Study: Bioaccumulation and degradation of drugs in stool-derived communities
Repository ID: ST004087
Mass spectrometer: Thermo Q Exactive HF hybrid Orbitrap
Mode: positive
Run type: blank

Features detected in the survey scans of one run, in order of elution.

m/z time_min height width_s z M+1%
139.963 3.33 1.3e5 17 - -
160.023 3.33 1.0e5 17 - -
212.149 3.33 6.6e4 5 - -
105.045 3.33 5.8e4 5 - -
230.890 3.33 5.3e4 13 - -
119.086 3.33 4.9e4 10 - -
171.102 3.33 4.5e4 27 - -
316.888 3.33 3.8e4 3 - -
298.969 3.33 3.3e4 4 - -
214.080 3.34 4.1e5 27 - -
198.177 3.34 1.4e5 12 - -
112.076 3.34 9.6e4 22 - -
123.092 3.34 4.6e4 5 - -
148.097 3.34 4.2e4 6 - -
190.979 3.35 7.5e4 5 - -
184.003 3.35 7.4e4 10 - -
69.045 3.35 5.0e4 5 - -
124.076 3.35 3.8e4 5 - -
102.971 3.35 3.6e4 4 - -
80.021 3.35 1.0e5 20 - -
113.108 3.35 6.0e4 30 - -
126.990 3.35 5.0e4 10 - -
141.983 3.35 4.4e4 6 - -
229.199 3.35 4.1e4 14 - -
139.049 3.35 4.0e4 5 - -
188.128 3.36 6.6e4 19 - -
339.069 3.36 5.6e4 9 - -
169.086 3.36 5.2e4 9 - -
196.155 3.36 5.1e4 12 - -
112.051 3.36 5.1e4 4 - -
197.167 3.36 4.8e4 5 - -
178.035 3.36 4.6e4 5 - -
139.075 3.36 4.2e4 3 - -
173.129 3.36 3.8e4 4 - -
129.979 3.36 3.4e4 5 - -
86.060 3.37 7.6e5 16 - -
126.055 3.37 3.7e5 50 - -
214.105 3.37 2.4e5 18 - -
214.029 3.37 1.7e5 9 - -
220.935 3.37 1.0e5 14 - -
99.531 3.37 5.2e4 10 - -
188.107 3.37 4.4e4 5 - -
198.134 3.37 4.1e4 4 - -
139.112 3.37 3.9e4 4 - -
155.118 3.37 5.1e4 15 - -
242.983 3.38 2.2e5 23 - -
339.860 3.38 4.4e4 5 - -
129.053 3.38 3.2e4 5 - -
128.951 3.39 7.9e4 21 - -
105.074 3.39 4.7e4 2 - -
103.059 3.39 4.6e4 4 - -
167.082 3.39 4.5e4 19 - -
181.097 3.39 4.5e4 27 - -
195.113 3.39 4.3e4 2 - -
208.154 3.39 4.0e4 4 - -
150.062 3.39 3.6e4 4 - -
274.122 3.39 3.3e4 5 - -
77.040 3.39 2.8e5 19 - -
214.148 3.39 2.6e5 8 - -
196.161 3.39 1.2e5 7 - -
236.113 3.39 6.2e4 27 - -
223.097 3.39 5.4e4 27 - -
167.118 3.39 5.2e4 32 - -
143.107 3.39 5.1e4 8 - -
167.107 3.39 4.8e4 25 - -
213.209 3.39 4.7e4 11 - -
227.139 3.39 4.3e4 4 - -
215.118 3.39 4.3e4 7 - -
204.123 3.39 3.9e4 5 - -
214.102 3.40 4.7e5 25 - -
214.099 3.40 3.8e5 9 - -
214.035 3.40 1.9e5 11 - -
236.072 3.40 1.4e5 22 - -
131.974 3.40 7.2e4 21 - -
462.146 3.40 5.3e4 14 - -
252.045 3.40 5.3e4 6 - -
191.128 3.40 5.0e4 20 - -
145.050 3.40 4.9e4 10 - -
229.155 3.40 4.6e4 22 - -
163.097 3.40 4.4e4 4 - -
154.123 3.40 3.7e4 3 - -
130.967 3.40 3.3e4 3 - -
124.097 3.41 7.6e4 21 - -
87.064 3.41 5.0e4 19 - -
228.105 3.41 4.7e4 14 - -
211.062 3.41 6.2e4 11 - -
385.957 3.41 6.2e4 12 - -
192.102 3.41 4.5e4 8 - -
132.108 3.42 9.8e4 15 - -
536.165 3.42 5.9e4 20 - -
123.081 3.42 5.8e4 26 - -
327.078 3.42 5.1e4 12 - -
165.102 3.42 4.4e4 5 - -
406.329 3.42 4.3e4 9 - -
127.075 3.42 4.2e4 8 - -
385.351 3.43 5.9e4 4 - -
298.969 3.43 4.6e4 4 - -
111.081 3.43 4.2e4 12 - -
160.964 3.44 4.6e4 2 - -
244.191 3.44 3.6e4 2 - -
